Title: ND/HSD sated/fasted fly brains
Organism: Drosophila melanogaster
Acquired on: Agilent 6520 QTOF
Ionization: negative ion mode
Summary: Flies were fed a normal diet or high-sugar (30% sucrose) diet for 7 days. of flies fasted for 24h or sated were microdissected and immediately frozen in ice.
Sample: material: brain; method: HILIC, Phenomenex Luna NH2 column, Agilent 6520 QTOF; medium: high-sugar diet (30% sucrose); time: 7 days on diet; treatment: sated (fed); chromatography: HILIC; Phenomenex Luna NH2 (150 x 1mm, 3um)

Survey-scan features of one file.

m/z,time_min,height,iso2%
364.891,1.00,7.6e2,-
176.982,1.01,8.3e2,-
199.169,1.01,7.0e2,-
174.957,1.03,1.2e3,-
285.043,1.06,9.1e2,-
249.024,1.18,9.2e2,-
138.940,1.18,7.3e2,-
156.946,1.20,1.1e3,-
270.882,1.26,1.0e3,-
171.138,1.28,9.3e2,-
174.954,1.30,1.1e3,-
248.973,1.35,2.6e3,-
233.924,1.35,1.1e3,-
474.842,1.36,1.1e3,-
338.896,1.36,7.9e2,-
254.904,1.36,7.0e2,-
156.949,1.38,1.0e3,-
435.084,1.40,1.1e3,-
177.041,1.41,8.2e2,-
335.903,1.41,8.0e2,-
247.048,1.43,1.2e3,-
285.044,1.43,1.0e3,-
208.070,1.45,1.4e3,-
288.909,1.46,1.2e3,-
156.945,1.46,1.0e3,-
310.900,1.48,7.7e2,-
449.369,1.51,7.4e2,-
490.411,1.55,2.3e3,-
156.950,1.55,9.1e2,-
444.405,1.56,2.3e3,-
679.553,1.56,1.4e3,-
524.399,1.56,1.0e3,-
679.629,1.56,9.0e2,-
422.330,1.56,8.8e2,-
186.971,1.56,8.4e2,-
176.928,1.56,8.3e2,-
402.358,1.56,7.9e2,-
637.589,1.58,2.4e3,-
609.557,1.58,2.3e3,-
448.365,1.58,1.9e3,-
529.461,1.58,1.4e3,-
488.433,1.58,1.1e3,-
530.347,1.58,9.2e2,-
430.388,1.58,8.7e2,-
446.384,1.58,8.4e2,-
610.554,1.60,1.5e3,-
482.351,1.60,1.0e3,-
434.352,1.60,9.6e2,-
679.320,1.60,9.6e2,-
677.537,1.60,9.5e2,-
698.412,1.61,2.0e3,-
431.138,1.61,1.5e3,-
459.327,1.61,1.2e3,-
235.180,1.61,1.2e3,-
534.310,1.61,8.9e2,-
654.587,1.61,8.2e2,-
454.319,1.61,8.2e2,-
176.981,1.61,7.4e2,-
447.133,1.63,2.0e3,-
653.302,1.63,1.5e3,-
714.412,1.63,1.1e3,-
622.541,1.63,1.0e3,-
491.411,1.63,9.1e2,-
594.510,1.63,8.8e2,-
440.310,1.63,7.8e2,-
60.994,1.63,7.7e2,-
597.512,1.65,2.3e3,-
406.318,1.65,1.1e3,-
581.525,1.65,8.9e2,-
224.030,1.65,8.4e2,-
675.520,1.65,7.1e2,-
524.275,1.66,1.2e3,-
568.503,1.66,1.2e3,-
596.334,1.66,1.1e3,-
297.046,1.66,1.1e3,-
314.076,1.66,9.0e2,-
163.112,1.68,1.4e3,-
562.517,1.68,1.4e3,-
534.489,1.68,1.3e3,-
199.169,1.68,1.1e3,-
582.535,1.68,9.0e2,-
449.246,1.68,8.2e2,-
212.075,1.68,6.8e2,-
366.337,1.70,2.6e3,-
308.296,1.70,2.3e3,-
242.176,1.70,2.2e3,-
227.201,1.70,1.7e3,-
508.478,1.70,1.4e3,-
549.536,1.70,1.2e3,-
613.540,1.70,1.2e3,55
314.079,1.70,1.1e3,-
507.487,1.70,1.1e3,-
554.512,1.70,9.0e2,-
577.556,1.70,9.0e2,-
509.476,1.70,8.7e2,-
585.342,1.70,8.1e2,-
618.510,1.70,7.9e2,-
166.044,1.70,7.5e2,-
958.971,1.70,6.8e2,-
544.454,1.71,2.1e3,55
